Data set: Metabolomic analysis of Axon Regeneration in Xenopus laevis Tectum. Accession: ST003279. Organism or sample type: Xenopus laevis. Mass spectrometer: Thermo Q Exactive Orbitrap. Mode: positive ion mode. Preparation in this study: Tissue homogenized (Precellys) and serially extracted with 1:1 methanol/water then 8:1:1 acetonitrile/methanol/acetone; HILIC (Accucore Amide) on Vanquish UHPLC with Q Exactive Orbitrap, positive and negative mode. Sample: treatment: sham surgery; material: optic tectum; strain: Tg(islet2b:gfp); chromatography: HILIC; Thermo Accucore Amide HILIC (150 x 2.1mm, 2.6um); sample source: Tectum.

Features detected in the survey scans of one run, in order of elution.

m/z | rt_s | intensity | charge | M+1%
365.156 | 818 | 2.5e4 | - | -
302.283 | 818 | 2.5e4 | - | -
537.338 | 818 | 2.5e4 | 1 | 18
314.304 | 818 | 2.5e4 | - | -
160.133 | 818 | 2.5e4 | - | -
344.227 | 818 | 2.5e4 | - | -
254.283 | 818 | 2.5e4 | - | -
340.320 | 818 | 2.4e4 | 1 | 21
337.145 | 818 | 2.4e4 | - | -
129.138 | 818 | 2.4e4 | - | -
300.201 | 818 | 2.4e4 | - | -
193.181 | 818 | 2.4e4 | - | -
330.314 | 818 | 2.3e4 | 1 | 28
388.253 | 818 | 2.3e4 | - | -
114.128 | 818 | 2.3e4 | - | -
708.487 | 818 | 2.3e4 | 1 | 36
326.377 | 818 | 2.3e4 | - | -
169.169 | 818 | 2.2e4 | - | -
251.185 | 818 | 2.2e4 | - | -
228.268 | 818 | 2.2e4 | - | -
127.123 | 818 | 2.1e4 | - | -
409.182 | 818 | 2.1e4 | 1 | 24
331.208 | 818 | 2.1e4 | - | -
393.208 | 818 | 2.0e4 | - | -
242.283 | 818 | 2.0e4 | - | -
356.315 | 818 | 2.0e4 | 1 | 16
114.066 | 818 | 1.9e4 | - | -
188.164 | 818 | 1.9e4 | - | -
222.169 | 818 | 1.9e4 | - | -
348.325 | 818 | 1.8e4 | - | -
370.367 | 818 | 1.8e4 | 1 | 31
328.232 | 818 | 1.8e4 | - | -
371.091 | 818 | 1.8e4 | - | -
581.364 | 818 | 1.8e4 | - | -
242.925 | 818 | 1.7e4 | - | -
120.081 | 818 | 1.7e4 | - | -
729.416 | 818 | 1.7e4 | - | -
268.211 | 818 | 1.7e4 | - | -
625.390 | 818 | 1.6e4 | - | -
270.315 | 818 | 1.6e4 | - | -
432.279 | 818 | 1.6e4 | - | -
453.208 | 818 | 1.6e4 | 1 | 31
321.130 | 818 | 1.6e4 | - | -
509.286 | 818 | 1.6e4 | - | -
374.340 | 818 | 1.5e4 | - | -
368.351 | 818 | 1.5e4 | 1 | 26
126.128 | 818 | 1.5e4 | - | -
172.169 | 818 | 1.5e4 | - | -
169.133 | 818 | 1.4e4 | - | -
174.148 | 818 | 1.4e4 | - | -
148.133 | 818 | 1.4e4 | - | -
113.107 | 825 | 2.4e5 | - | -
87.100 | 825 | 1.5e5 | - | -
104.109 | 825 | 6.7e4 | - | -
81.045 | 825 | 4.8e4 | - | -
106.046 | 825 | 4.3e4 | - | -
94.065 | 825 | 2.2e4 | - | -
101.108 | 825 | 1.8e4 | - | -
74.098 | 825 | 1.8e4 | - | -
104.110 | 825 | 1.6e4 | - | -
279.092 | 828 | 4.0e5 | - | -
273.166 | 828 | 3.3e5 | - | -
324.150 | 828 | 2.5e5 | 1 | 20
102.128 | 828 | 2.5e5 | - | -
79.990 | 828 | 2.2e5 | - | -
313.197 | 828 | 1.5e5 | - | -
100.112 | 828 | 1.2e5 | - | -
95.061 | 828 | 1.2e5 | - | -
87.092 | 828 | 9.4e4 | - | -
146.980 | 828 | 9.1e4 | 1 | 5
336.273 | 828 | 8.0e4 | 1 | 17
308.242 | 828 | 7.8e4 | - | -
597.338 | 828 | 7.7e4 | 1 | 29
240.180 | 828 | 7.7e4 | 1 | 13
261.130 | 828 | 7.6e4 | 1 | 9
296.242 | 828 | 7.6e4 | 1 | 18
255.156 | 828 | 7.4e4 | 1 | 11
226.951 | 828 | 7.4e4 | - | -
312.289 | 828 | 7.2e4 | - | -
123.079 | 828 | 7.1e4 | - | -
343.339 | 828 | 6.2e4 | - | -
493.312 | 828 | 6.1e4 | 1 | 32
103.095 | 828 | 6.1e4 | - | -
182.190 | 828 | 6.0e4 | - | -
337.145 | 828 | 5.9e4 | 1 | 15
141.138 | 828 | 5.9e4 | - | -
349.182 | 828 | 5.8e4 | - | -
97.076 | 828 | 5.8e4 | - | -
284.206 | 828 | 5.6e4 | 1 | 16
708.487 | 828 | 5.3e4 | - | -
344.227 | 828 | 5.0e4 | - | -
118.086 | 828 | 4.9e4 | - | -
222.169 | 828 | 4.3e4 | - | -
340.320 | 828 | 4.3e4 | - | -
581.364 | 828 | 4.2e4 | - | -
300.201 | 828 | 4.2e4 | - | -
409.182 | 828 | 4.1e4 | - | -
115.123 | 828 | 4.0e4 | - | -
250.201 | 828 | 3.9e4 | - | -
105.104 | 828 | 3.9e4 | - | -
251.184 | 828 | 3.7e4 | - | -
393.208 | 828 | 3.7e4 | - | -
120.102 | 828 | 3.7e4 | - | -
388.253 | 828 | 3.6e4 | - | -
729.416 | 828 | 3.6e4 | - | -
268.211 | 828 | 3.6e4 | - | -
625.390 | 828 | 3.4e4 | - | -
356.315 | 828 | 3.4e4 | 1 | 14
284.338 | 828 | 3.4e4 | - | -
284.322 | 828 | 3.3e4 | - | -
437.234 | 828 | 3.2e4 | - | -
242.925 | 828 | 3.1e4 | - | -
509.286 | 828 | 3.1e4 | 1 | 26
320.294 | 828 | 3.0e4 | - | -
328.232 | 828 | 2.9e4 | - | -
294.938 | 828 | 2.9e4 | - | -
212.149 | 828 | 2.9e4 | - | -
188.164 | 828 | 2.8e4 | - | -
587.273 | 828 | 2.8e4 | - | -
328.320 | 828 | 2.8e4 | - | -
119.126 | 828 | 2.8e4 | - | -
169.133 | 828 | 2.8e4 | - | -
631.299 | 828 | 2.7e4 | - | -
773.442 | 828 | 2.7e4 | - | -
126.128 | 828 | 2.7e4 | - | -
121.016 | 828 | 2.6e4 | - | -
389.176 | 828 | 2.6e4 | - | -
174.148 | 828 | 2.6e4 | - | -
158.964 | 828 | 2.5e4 | - | -
686.393 | 828 | 2.4e4 | - | -
516.388 | 828 | 2.3e4 | - | -
270.315 | 828 | 2.3e4 | - | -
669.416 | 828 | 2.3e4 | - | -
148.133 | 828 | 2.3e4 | - | -
81.988 | 828 | 2.3e4 | - | -
172.169 | 828 | 2.2e4 | - | -
116.143 | 828 | 2.2e4 | - | -
183.149 | 828 | 2.2e4 | - | -
297.297 | 828 | 2.2e4 | - | -
449.286 | 828 | 2.2e4 | - | -
533.386 | 828 | 2.2e4 | - | -
577.412 | 828 | 2.1e4 | - | -
128.143 | 828 | 2.1e4 | - | -
272.294 | 828 | 2.0e4 | - | -
481.260 | 828 | 2.0e4 | - | -
347.312 | 828 | 2.0e4 | - | -
362.925 | 828 | 2.0e4 | - | -
796.539 | 828 | 2.0e4 | - | -
391.192 | 828 | 1.9e4 | - | -
186.185 | 828 | 1.9e4 | - | -
200.200 | 828 | 1.9e4 | - | -
642.368 | 828 | 1.9e4 | - | -
233.078 | 828 | 1.9e4 | - | -
405.052 | 828 | 1.9e4 | - | -
172.133 | 828 | 1.9e4 | - | -
350.166 | 828 | 1.9e4 | - | -
165.138 | 828 | 1.9e4 | - | -
320.288 | 828 | 1.8e4 | - | -
713.442 | 828 | 1.8e4 | - | -
208.039 | 828 | 1.8e4 | - | -
112.095 | 828 | 1.7e4 | - | -
329.171 | 828 | 1.7e4 | - | -
298.346 | 828 | 1.7e4 | - | -
134.096 | 828 | 1.7e4 | - | -
272.185 | 828 | 1.7e4 | - | -
560.414 | 828 | 1.7e4 | - | -
312.361 | 828 | 1.7e4 | - | -
428.336 | 828 | 1.6e4 | - | -
342.101 | 828 | 1.6e4 | - | -
708.509 | 828 | 1.6e4 | - | -
176.143 | 828 | 1.6e4 | - | -
173.078 | 828 | 1.6e4 | - | -
310.273 | 828 | 1.6e4 | - | -
121.974 | 828 | 1.6e4 | - | -
133.076 | 828 | 1.6e4 | - | -
310.912 | 828 | 1.6e4 | - | -
195.122 | 828 | 1.6e4 | - | -
303.119 | 828 | 1.6e4 | - | -
675.325 | 828 | 1.5e4 | - | -
216.128 | 828 | 1.5e4 | - | -
156.042 | 828 | 1.5e4 | - | -
378.899 | 828 | 1.5e4 | - | -
372.258 | 828 | 1.5e4 | - | -
291.215 | 828 | 1.5e4 | - | -
133.105 | 828 | 1.5e4 | - | -
604.439 | 828 | 1.4e4 | - | -
130.122 | 828 | 1.4e4 | - | -
126.111 | 828 | 1.4e4 | - | -
610.370 | 828 | 1.4e4 | - | -
213.109 | 828 | 1.4e4 | - | -
736.541 | 828 | 1.4e4 | - | -
102.091 | 831 | 2.9e5 | - | -
282.315 | 833 | 4.1e5 | 1 | 20
146.117 | 833 | 4.1e5 | 1 | 7
352.181 | 833 | 3.7e5 | 1 | 21
118.123 | 833 | 3.3e5 | - | -
203.175 | 833 | 2.6e5 | 1 | 11
102.128 | 833 | 2.5e5 | 1 | 7
300.325 | 833 | 2.3e5 | 1 | 23
111.092 | 833 | 2.0e5 | 1 | 6
324.150 | 833 | 2.0e5 | 1 | 20
132.102 | 833 | 1.6e5 | - | -
155.144 | 833 | 1.6e5 | - | -
100.112 | 833 | 1.6e5 | - | -
360.361 | 833 | 1.5e5 | 1 | 24
125.107 | 833 | 1.4e5 | - | -
215.125 | 833 | 1.4e5 | - | -
263.088 | 833 | 1.3e5 | 1 | 20
130.159 | 833 | 1.1e5 | 1 | 7
139.123 | 833 | 9.9e4 | 1 | 9
103.095 | 833 | 9.9e4 | - | -
217.104 | 833 | 9.0e4 | - | -
116.107 | 833 | 8.6e4 | - | -
81.045 | 833 | 8.4e4 | - | -
196.205 | 833 | 8.0e4 | 1 | 13
346.309 | 833 | 7.3e4 | 1 | 32
576.409 | 833 | 6.9e4 | 1 | 34
277.113 | 833 | 6.8e4 | 1 | 20
305.156 | 833 | 6.5e4 | - | -
123.079 | 833 | 6.5e4 | - | -
193.133 | 833 | 6.4e4 | - | -
280.096 | 833 | 6.3e4 | - | -
97.076 | 833 | 6.1e4 | - | -
336.273 | 833 | 6.1e4 | - | -
597.338 | 833 | 6.0e4 | 1 | 38
318.291 | 833 | 5.8e4 | - | -
158.154 | 833 | 5.6e4 | - | -
202.180 | 833 | 5.4e4 | - | -
114.128 | 833 | 5.2e4 | - | -
641.364 | 833 | 5.2e4 | 1 | 40
664.461 | 833 | 5.2e4 | 1 | 43
205.191 | 833 | 4.8e4 | - | -
106.046 | 833 | 4.6e4 | - | -
136.112 | 833 | 4.4e4 | - | -
493.312 | 833 | 4.4e4 | - | -
314.304 | 833 | 4.3e4 | - | -
537.338 | 833 | 4.2e4 | - | -
150.127 | 833 | 4.1e4 | - | -
108.081 | 833 | 4.0e4 | - | -
233.201 | 833 | 4.0e4 | 1 | 15
337.145 | 833 | 4.0e4 | - | -
129.138 | 833 | 3.9e4 | - | -
708.487 | 833 | 3.8e4 | 1 | 37
228.268 | 833 | 3.7e4 | 1 | 23
270.278 | 833 | 3.7e4 | - | -
365.156 | 833 | 3.6e4 | - | -
349.182 | 833 | 3.6e4 | - | -
393.208 | 833 | 3.5e4 | - | -
274.170 | 833 | 3.4e4 | - | -
120.081 | 833 | 3.4e4 | - | -
94.065 | 833 | 3.2e4 | - | -
169.170 | 833 | 3.1e4 | - | -
254.284 | 833 | 3.0e4 | - | -
193.181 | 833 | 3.0e4 | - | -
331.208 | 833 | 2.9e4 | - | -
368.351 | 833 | 2.7e4 | 1 | 24
371.091 | 833 | 2.7e4 | - | -
127.123 | 833 | 2.7e4 | - | -
509.286 | 833 | 2.7e4 | - | -
120.102 | 833 | 2.7e4 | - | -
132.003 | 833 | 2.6e4 | - | -
90.977 | 833 | 2.5e4 | - | -
188.164 | 833 | 2.4e4 | - | -
453.208 | 833 | 2.3e4 | - | -
183.162 | 833 | 2.3e4 | - | -
368.424 | 833 | 2.3e4 | - | -
476.305 | 833 | 2.3e4 | - | -
90.092 | 833 | 2.3e4 | - | -
81.988 | 833 | 2.2e4 | - | -
87.094 | 833 | 2.2e4 | - | -
497.234 | 833 | 2.2e4 | - | -
116.143 | 833 | 2.1e4 | - | -
158.964 | 833 | 2.0e4 | - | -
669.417 | 833 | 1.9e4 | 1 | 36
314.201 | 833 | 1.9e4 | - | -
108.058 | 833 | 1.8e4 | - | -
117.102 | 833 | 1.8e4 | - | -
128.143 | 833 | 1.7e4 | - | -
277.104 | 833 | 1.7e4 | - | -
214.216 | 833 | 1.6e4 | - | -
796.539 | 833 | 1.6e4 | - | -
713.443 | 833 | 1.5e4 | - | -
75.094 | 833 | 1.5e4 | - | -
228.232 | 833 | 1.5e4 | - | -
444.330 | 833 | 1.5e4 | - | -
207.206 | 833 | 1.5e4 | - | -
221.185 | 833 | 1.5e4 | - | -
278.232 | 833 | 1.4e4 | - | -
138.122 | 833 | 1.4e4 | - | -
140.068 | 833 | 1.4e4 | - | -
196.144 | 833 | 1.4e4 | - | -
83.061 | 834 | 4.3e5 | 1 | 5
256.299 | 834 | 3.3e5 | 1 | 19
79.990 | 834 | 2.4e5 | - | -
342.336 | 834 | 2.0e5 | - | -
144.982 | 834 | 2.0e5 | 1 | 4
95.061 | 834 | 1.6e5 | - | -
353.144 | 834 | 1.1e5 | 1 | 28
153.138 | 834 | 1.0e5 | 1 | 8
296.294 | 834 | 8.8e4 | - | -
532.383 | 834 | 5.6e4 | - | -
620.435 | 834 | 5.5e4 | 1 | 38
553.312 | 834 | 5.0e4 | 1 | 36
119.118 | 834 | 4.3e4 | - | -
685.391 | 834 | 4.3e4 | 1 | 38
581.364 | 834 | 4.0e4 | 1 | 26
318.278 | 834 | 3.7e4 | 1 | 30
330.315 | 834 | 3.6e4 | - | -
114.066 | 834 | 3.4e4 | - | -
160.133 | 834 | 3.4e4 | - | -
280.299 | 834 | 3.2e4 | - | -
488.357 | 834 | 3.2e4 | 1 | 35
302.283 | 834 | 3.1e4 | - | -
101.108 | 834 | 3.1e4 | - | -
326.377 | 834 | 3.0e4 | - | -
122.096 | 834 | 3.0e4 | - | -
370.367 | 834 | 2.9e4 | - | -
409.182 | 834 | 2.9e4 | 1 | 21
106.065 | 834 | 2.9e4 | - | -
348.325 | 834 | 2.6e4 | - | -
432.279 | 834 | 2.6e4 | - | -
126.128 | 834 | 2.5e4 | - | -
625.390 | 834 | 2.5e4 | 1 | 53
242.283 | 834 | 2.4e4 | - | -
71.074 | 834 | 2.3e4 | - | -
321.130 | 834 | 2.3e4 | - | -
752.513 | 834 | 2.1e4 | - | -
631.299 | 834 | 2.0e4 | 1 | 42
183.149 | 834 | 2.0e4 | - | -
106.086 | 834 | 1.9e4 | - | -
472.362 | 834 | 1.9e4 | 1 | 40
174.148 | 834 | 1.8e4 | - | -
516.388 | 834 | 1.8e4 | - | -
675.325 | 834 | 1.7e4 | - | -
374.341 | 834 | 1.7e4 | - | -
87.092 | 834 | 1.7e4 | - | -
121.974 | 834 | 1.7e4 | - | -
449.286 | 834 | 1.7e4 | - | -
294.278 | 834 | 1.6e4 | - | -
144.138 | 834 | 1.5e4 | - | -
387.086 | 834 | 1.5e4 | - | -
164.143 | 834 | 1.5e4 | - | -
481.261 | 834 | 1.4e4 | - | -
773.443 | 834 | 1.4e4 | - | -
74.097 | 837 | 2.6e5 | - | -
273.166 | 841 | 3.3e5 | 1 | 12
203.175 | 841 | 3.1e5 | 1 | 9
342.335 | 841 | 3.0e5 | 1 | 22
300.325 | 841 | 3.0e5 | 1 | 20
144.982 | 841 | 2.6e5 | - | -
324.150 | 841 | 2.5e5 | 1 | 21
132.102 | 841 | 2.4e5 | 1 | 6
155.144 | 841 | 2.2e5 | 1 | 5
111.092 | 841 | 2.1e5 | 1 | 6
125.107 | 841 | 2.1e5 | 1 | 8
215.125 | 841 | 1.9e5 | 1 | 10
263.088 | 841 | 1.8e5 | 1 | 21
360.361 | 841 | 1.8e5 | 1 | 29
83.061 | 841 | 1.8e5 | 1 | 7
153.138 | 841 | 1.6e5 | - | -
313.197 | 841 | 1.6e5 | 1 | 14
353.144 | 841 | 1.4e5 | 1 | 30
130.159 | 841 | 1.3e5 | 1 | 7
217.104 | 841 | 1.3e5 | - | -
146.980 | 841 | 1.3e5 | - | -
116.107 | 841 | 1.2e5 | 1 | 7
139.123 | 841 | 1.2e5 | 1 | 11
296.294 | 841 | 1.1e5 | 1 | 20
576.408 | 841 | 9.9e4 | 1 | 31
620.434 | 841 | 9.6e4 | 1 | 39
346.309 | 841 | 9.5e4 | 1 | 26
196.205 | 841 | 9.3e4 | 1 | 16
296.242 | 841 | 9.1e4 | 1 | 14
277.113 | 841 | 8.6e4 | 1 | 28
305.156 | 841 | 8.6e4 | 1 | 15
193.133 | 841 | 8.5e4 | 1 | 14
336.273 | 841 | 8.4e4 | 1 | 18
597.338 | 841 | 8.2e4 | 1 | 28
240.180 | 841 | 8.1e4 | 1 | 10
312.288 | 841 | 8.0e4 | 1 | 18
532.382 | 841 | 7.7e4 | 1 | 32
308.242 | 841 | 7.5e4 | 1 | 20
318.291 | 841 | 7.3e4 | 1 | 17
641.364 | 841 | 7.3e4 | 1 | 35
553.312 | 841 | 7.2e4 | 1 | 27
261.130 | 841 | 7.1e4 | - | -
141.138 | 841 | 7.0e4 | - | -
226.951 | 841 | 7.0e4 | - | -
202.179 | 841 | 6.8e4 | - | -
318.278 | 841 | 6.8e4 | 1 | 19
255.156 | 841 | 6.7e4 | 1 | 16
158.153 | 841 | 6.7e4 | 1 | 11
708.487 | 841 | 6.6e4 | 1 | 41
150.127 | 841 | 6.4e4 | - | -
119.118 | 841 | 6.4e4 | - | -
118.086 | 841 | 6.1e4 | - | -
664.461 | 841 | 6.0e4 | - | -
136.112 | 841 | 5.9e4 | - | -
270.278 | 841 | 5.7e4 | 1 | 16
337.145 | 841 | 5.5e4 | 1 | 22
